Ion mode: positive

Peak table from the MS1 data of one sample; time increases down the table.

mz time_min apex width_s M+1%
316.212 2.45 9.6e3 2 -
622.312 2.46 2.5e4 3 59
427.863 2.46 1.3e4 3 89
547.954 2.47 1.8e4 3 82
319.136 2.47 8.9e3 2 -
491.757 2.48 1.3e4 2 50
469.775 2.48 1.1e4 2 50
333.878 2.49 1.1e4 2 58
384.773 2.49 1.5e4 2 40
295.573 2.49 1.0e4 2 -
481.248 2.49 9.6e3 2 47
522.290 2.50 1.3e4 2 56
174.022 2.50 1.1e4 2 -
268.660 2.50 4.6e4 2 -
438.914 2.51 1.0e4 2 -
269.126 2.51 3.9e4 2 -
188.071 2.51 1.6e4 2 -
344.182 2.51 1.2e4 2 -
247.144 2.51 9.7e3 3 -
232.930 2.52 1.1e5 2 -
298.044 2.52 6.6e4 1 -
213.985 2.52 5.2e4 2 -
279.095 2.52 5.0e4 2 14
316.054 2.52 2.5e4 1 -
198.940 2.52 1.9e4 1 -
188.919 2.52 1.4e4 1 -
285.099 2.52 1.2e4 2 -
120.081 2.52 1.1e4 2 -
273.955 2.52 9.1e3 19 -
167.013 2.52 1.7e4 87 -
597.306 2.52 1.3e4 3 80
407.220 2.53 4.9e4 3 23
510.583 2.53 6.0e4 2 81
511.249 2.53 2.2e4 2 -
523.234 2.53 9.6e3 2 70
765.370 2.53 8.8e3 2 86
295.129 2.54 1.5e4 2 -
327.201 2.56 7.0e4 2 13
344.227 2.56 4.7e4 2 15
365.157 2.56 1.2e4 2 -
555.581 2.56 9.6e3 2 84
421.992 2.57 2.2e4 2 42
422.245 2.57 1.9e4 2 -
653.324 2.57 1.2e4 2 -
463.911 2.58 1.8e4 2 68
407.579 2.58 1.0e4 2 -
388.606 2.58 4.8e4 2 33
358.198 2.58 3.6e4 2 -
160.043 2.58 1.2e4 2 -
617.167 2.58 1.1e4 2 -
255.942 2.58 1.1e4 2 -
472.287 2.59 1.5e4 3 54
578.801 2.59 1.2e4 3 59
246.170 2.59 2.8e4 3 -
564.314 2.59 1.6e4 2 57
627.998 2.60 1.2e4 2 -
679.493 2.60 1.1e4 2 -
627.829 2.60 1.1e4 3 82
660.774 2.60 7.0e4 2 -
660.922 2.60 6.2e4 2 -
770.734 2.60 5.8e4 2 -
660.629 2.60 5.5e4 2 -
770.567 2.60 4.6e4 2 102
661.059 2.60 4.3e4 2 -
771.067 2.60 3.5e4 2 -
621.573 2.60 2.8e4 2 -
578.302 2.60 2.8e4 2 -
679.067 2.60 2.7e4 2 -
679.212 2.60 2.6e4 2 -
578.430 2.60 2.6e4 2 -
621.197 2.60 2.5e4 2 67
661.205 2.60 2.4e4 2 -
678.926 2.60 2.2e4 2 -
792.079 2.60 2.1e4 3 -
660.491 2.60 2.1e4 2 27
770.399 2.60 2.0e4 2 49
578.180 2.60 1.9e4 2 63
578.555 2.60 1.9e4 2 -
924.678 2.60 1.8e4 2 -
834.412 2.60 1.8e4 2 -
452.731 2.60 1.6e4 3 43
924.477 2.60 1.5e4 2 27
715.358 2.60 1.3e4 2 -
715.498 2.60 1.2e4 2 -
925.078 2.60 1.2e4 2 -
715.215 2.60 9.7e3 2 -
578.055 2.60 8.9e3 2 -
678.785 2.60 8.7e3 2 -
709.937 2.61 1.3e5 2 2
710.079 2.61 1.3e5 2 -
710.220 2.61 9.7e4 2 -
709.795 2.61 9.1e4 2 7
828.089 2.61 8.7e4 2 5
827.921 2.61 6.6e4 2 115
710.363 2.61 5.9e4 2 -
828.423 2.61 5.8e4 2 -
652.805 2.61 3.7e4 2 61
621.449 2.61 3.6e4 2 -
621.322 2.61 3.6e4 2 -
709.653 2.61 3.6e4 2 31
710.507 2.61 2.8e4 2 -
827.755 2.61 2.5e4 2 71
993.701 2.61 2.5e4 2 -
993.507 2.61 2.5e4 2 -
671.065 2.61 2.3e4 2 -
670.922 2.61 2.2e4 2 -
782.571 2.61 1.9e4 2 -
670.777 2.61 1.8e4 2 23
679.355 2.61 1.8e4 3 -
993.303 2.61 1.7e4 2 -
333.179 2.61 1.7e4 3 36
993.904 2.61 1.7e4 2 -
791.908 2.61 1.7e4 3 125
924.876 2.61 1.6e4 2 -
642.483 2.61 1.6e4 2 -
782.410 2.61 1.5e4 2 122
671.208 2.61 1.4e4 2 -
834.244 2.61 1.4e4 3 94
710.649 2.61 1.4e4 2 -
642.619 2.61 1.3e4 3 -
792.406 2.61 1.3e4 3 -
782.904 2.61 1.2e4 3 -
749.222 2.61 1.2e4 2 96
594.311 2.61 1.2e4 3 -
994.100 2.61 1.1e4 2 -
587.181 2.61 1.1e4 3 -
642.338 2.61 1.1e4 2 22
715.645 2.61 1.0e4 2 -
777.060 2.61 1.0e4 2 -
324.175 2.61 1.0e4 2 -
671.350 2.61 9.7e3 3 -
594.440 2.61 9.7e3 2 -
666.340 2.61 9.7e3 2 -
665.347 2.61 9.6e3 2 -
448.191 2.61 9.6e3 2 69
621.073 2.61 9.3e3 3 -
587.309 2.61 9.1e3 2 -
749.390 2.61 1.4e4 2 71
782.915 2.61 9.1e3 3 -
745.419 2.62 1.2e4 2 -
557.280 2.62 1.1e4 2 56
642.630 2.62 9.8e3 3 -
456.846 2.63 2.5e4 2 -
457.046 2.63 1.7e4 2 -
570.807 2.63 1.3e4 3 43
574.501 2.63 1.1e4 2 -
383.897 2.63 1.0e4 2 71
574.697 2.63 9.2e3 2 -
575.340 2.63 8.9e3 2 50
456.646 2.63 2.1e4 2 -
570.553 2.63 1.2e4 2 87
457.246 2.63 1.0e4 2 -
677.497 2.63 9.0e3 2 -
733.843 2.64 1.3e4 2 74
320.124 2.64 1.1e4 2 -
502.219 2.64 9.4e3 2 79
507.936 2.64 1.0e4 3 46
390.803 2.65 2.0e4 2 -
390.607 2.65 1.8e4 2 -
488.254 2.65 1.2e4 2 -
391.005 2.65 1.1e4 2 -
190.090 2.65 8.9e3 2 -
371.228 2.66 7.3e4 2 15
350.117 2.66 6.9e4 2 17
593.911 2.66 2.3e4 2 -
594.110 2.66 2.0e4 2 -
389.257 2.66 1.9e4 2 18
409.183 2.66 1.6e4 2 -
594.309 2.67 1.3e4 2 -
593.706 2.67 1.3e4 2 -
667.091 2.67 1.1e4 3 48
667.345 2.67 9.1e3 2 -
699.354 2.68 1.5e4 1 -
272.186 2.69 1.6e4 2 -
605.311 2.69 1.2e4 2 70
617.361 2.69 2.4e4 2 27
335.618 2.69 1.3e4 2 -
450.501 2.69 1.3e4 2 -
147.092 2.69 1.2e4 4 -
450.250 2.69 1.2e4 3 60
246.170 2.70 1.8e4 3 -
543.622 2.70 1.1e4 3 105
777.884 2.70 7.8e4 2 51
778.136 2.70 6.5e4 2 3
777.633 2.70 4.2e4 2 38
948.460 2.70 3.4e4 2 -
948.209 2.70 2.5e4 2 114
506.623 2.70 2.1e4 3 89
948.958 2.70 1.5e4 2 -
787.616 2.70 1.1e4 2 -
407.189 2.70 9.5e3 2 -
541.283 2.70 8.6e3 2 52
758.970 2.71 6.3e4 2 -
759.171 2.71 5.0e4 2 -
758.776 2.71 4.8e4 2 14
759.373 2.71 2.8e4 2 -
758.572 2.71 2.1e4 2 76
461.266 2.71 2.0e4 1 -
461.016 2.71 1.9e4 2 54
787.363 2.71 1.3e4 2 59
766.562 2.71 1.2e4 2 -
947.956 2.71 1.1e4 2 -
766.761 2.71 1.1e4 2 -
766.359 2.71 1.0e4 2 -
325.191 2.72 7.5e4 2 19
511.757 2.72 1.7e4 2 -
511.508 2.72 1.4e4 2 -
361.121 2.72 1.4e4 2 -
749.121 2.72 1.3e4 2 135
553.498 2.72 9.4e3 3 -
681.672 2.72 9.1e3 2 109
640.328 2.72 8.7e3 3 65
749.377 2.73 1.5e4 2 68
491.936 2.73 1.1e4 3 -
622.797 2.73 1.0e4 2 65
394.874 2.74 9.2e3 2 74
487.978 2.74 8.6e3 3 -
478.239 2.74 5.9e4 2 53
478.490 2.74 5.7e4 2 -
413.884 2.74 3.4e4 2 70
637.315 2.74 2.8e4 2 94
478.991 2.74 1.4e4 2 -
620.318 2.74 1.3e4 2 62
487.725 2.74 1.0e4 2 69
538.532 2.75 3.1e4 2 79
431.027 2.75 1.2e4 2 -
415.253 2.75 6.5e4 2 16
278.116 2.75 4.8e4 3 -
538.782 2.75 3.9e4 2 33
300.199 2.75 2.2e4 3 37
453.209 2.75 2.0e4 2 16
441.183 2.75 1.4e4 2 18
431.427 2.75 8.5e3 2 -
599.389 2.76 6.5e4 2 28
343.130 2.76 9.8e3 2 -
397.227 2.78 8.2e4 2 40
492.649 2.78 1.5e4 2 -
492.450 2.78 1.2e4 2 -
583.313 2.78 1.1e4 2 76
416.201 2.78 1.1e4 1 44
456.488 2.78 8.8e3 2 -
443.829 2.78 1.2e4 2 -
443.425 2.78 1.2e4 2 -
492.848 2.78 1.1e4 2 -
554.279 2.78 9.8e3 2 -
911.947 2.79 8.8e3 2 76
882.563 2.79 8.7e3 2 56
248.220 2.79 1.6e4 3 -
451.212 2.79 1.3e4 3 -
481.753 2.79 1.2e4 2 35
328.222 2.79 1.0e4 3 -
481.746 2.80 1.2e4 2 35
481.496 2.80 1.2e4 2 59
446.263 2.80 1.1e4 3 -
640.140 2.80 5.0e4 2 -
640.337 2.80 4.2e4 2 5
640.542 2.80 2.7e4 2 -
639.939 2.80 2.7e4 3 18
533.617 2.80 2.4e4 2 -
799.918 2.80 1.0e4 2 -
533.453 2.81 1.4e4 2 147
279.092 2.81 8.7e3 3 -
505.266 2.81 1.1e4 2 -
308.127 2.83 9.0e3 3 -
279.096 2.83 8.9e3 2 -
459.280 2.83 4.9e4 2 18
498.946 2.83 1.6e4 2 68
476.529 2.83 9.0e3 1 -
497.235 2.84 2.0e4 2 24
506.235 2.84 2.2e4 2 51
659.965 2.84 1.6e4 2 101
350.473 2.85 9.2e3 2 53
375.137 2.85 1.7e4 2 -
434.194 2.86 2.1e4 2 -
594.614 2.86 2.1e4 2 96
541.752 2.86 2.0e4 2 -
578.252 2.86 1.7e4 2 87
847.899 2.86 1.7e4 2 94
554.267 2.86 1.7e4 2 77
433.939 2.87 2.3e4 3 53
526.309 2.87 1.5e4 2 55
501.604 2.87 1.5e4 2 72
552.785 2.87 8.8e3 2 -
393.452 2.87 4.0e4 2 -
523.937 2.87 2.3e4 2 87
728.633 2.87 1.9e4 2 47
583.309 2.87 1.7e4 2 -
728.385 2.87 1.3e4 2 126
582.909 2.87 1.1e4 2 31
495.240 2.87 1.0e4 2 -
583.515 2.87 9.2e3 1 -
393.201 2.88 4.6e4 2 39
523.932 2.88 2.1e4 3 94
583.107 2.88 1.6e4 3 -
876.443 2.89 1.1e4 2 83
577.552 2.89 8.7e3 2 38
503.306 2.91 3.5e4 2 22
541.259 2.91 1.8e4 2 -
681.383 2.91 9.1e3 2 94
520.566 2.91 9.0e3 2 -
341.185 2.92 1.7e4 2 -
483.762 2.93 1.3e4 2 55
463.164 2.93 1.1e4 2 25
640.132 2.93 9.9e3 3 -
448.210 2.95 1.8e4 2 80
400.243 2.95 1.3e4 2 65
539.266 2.95 8.8e3 2 -
361.122 2.95 1.8e4 2 -
599.852 2.95 9.2e3 3 76
626.808 2.96 1.4e4 2 64
375.136 2.96 2.1e4 2 -
544.521 2.97 9.2e3 2 -
547.334 2.97 2.7e4 2 -
585.286 2.97 1.6e4 2 25
293.143 2.97 9.2e3 2 29
276.126 2.98 1.4e4 1 -
463.165 2.98 6.9e4 2 17
377.185 2.98 3.8e4 2 17
374.228 2.98 1.6e4 2 -
612.302 2.98 1.0e4 2 -
666.349 2.99 7.2e4 2 -
666.549 2.99 6.5e4 2 -
666.146 2.99 3.5e4 2 29
555.458 2.99 3.1e4 2 65
555.628 2.99 3.0e4 3 -
459.228 2.99 2.2e4 2 -
666.949 2.99 2.1e4 2 -
459.482 2.99 1.9e4 2 -
832.680 2.99 1.5e4 2 66
832.429 2.99 1.0e4 2 155
666.747 3.00 3.8e4 2 -
555.292 3.00 1.8e4 2 -
555.958 3.00 1.1e4 3 -
437.254 3.00 9.3e3 3 32
183.185 3.00 1.0e4 2 -
436.754 3.00 9.3e3 2 32
298.044 3.02 6.4e4 2 -
241.981 3.02 4.0e4 2 -
316.055 3.02 2.5e4 2 -
198.940 3.02 2.2e4 2 -
231.907 3.02 1.2e4 46 -
194.153 3.02 1.2e4 102 -
273.955 3.02 1.1e4 10 -
101.949 3.02 1.1e4 2 -
120.080 3.02 1.0e4 1 -
783.852 3.03 3.0e4 2 78
535.556 3.03 1.3e4 2 67
456.675 3.03 1.2e4 2 -
874.398 3.03 1.2e4 2 -
591.357 3.03 1.8e4 2 26
315.155 3.03 1.2e4 2 34
629.315 3.04 1.4e4 2 32
553.951 3.04 1.1e4 2 98
532.918 3.05 1.0e4 2 85
520.270 3.06 5.8e4 2 77
779.894 3.06 1.5e4 2 109
399.940 3.06 9.8e3 2 -
353.094 3.06 8.8e3 2 -
539.791 3.06 8.7e3 2 67
540.044 3.07 9.4e3 3 38
657.366 3.09 1.1e5 2 25
318.196 3.09 2.1e4 2 32
329.187 3.09 1.9e4 2 28
337.170 3.09 1.6e4 2 -
326.709 3.09 1.4e4 2 37
635.384 3.09 1.2e4 2 -
673.340 3.09 1.0e4 2 -
539.297 3.10 1.4e4 2 103
197.172 3.10 1.2e4 95 -
505.593 3.10 9.4e3 2 -
726.340 3.11 7.2e4 2 73
497.214 3.11 2.1e4 2 66
243.206 3.11 1.7e4 3 -
279.092 3.11 9.3e3 9 26
451.218 3.12 2.6e4 2 23
506.271 3.12 1.1e4 2 54
326.826 3.12 4.5e4 2 54
489.736 3.12 3.6e4 2 62
940.513 3.12 3.0e4 2 53
680.358 3.12 2.5e4 2 33
470.981 3.12 2.0e4 2 -
506.519 3.12 1.1e4 2 -
481.750 3.12 1.1e4 2 60
367.108 3.13 9.6e4 2 17
178.032 3.13 3.7e4 2 9
150.037 3.13 2.4e4 2 -
314.085 3.13 1.2e4 2 -
701.392 3.14 8.8e4 2 23
351.202 3.14 2.5e4 2 38
362.192 3.14 8.7e3 2 -
348.722 3.14 3.2e4 2 32
340.210 3.14 2.5e4 2 35
273.166 3.14 1.4e4 4 15
713.425 3.14 1.3e4 2 -
381.126 3.14 1.1e4 2 -
359.712 3.14 9.0e3 2 -
229.142 3.15 1.3e4 5 -
239.088 3.16 2.1e4 3 11
260.185 3.16 1.3e4 2 -
358.713 3.16 1.4e4 2 -
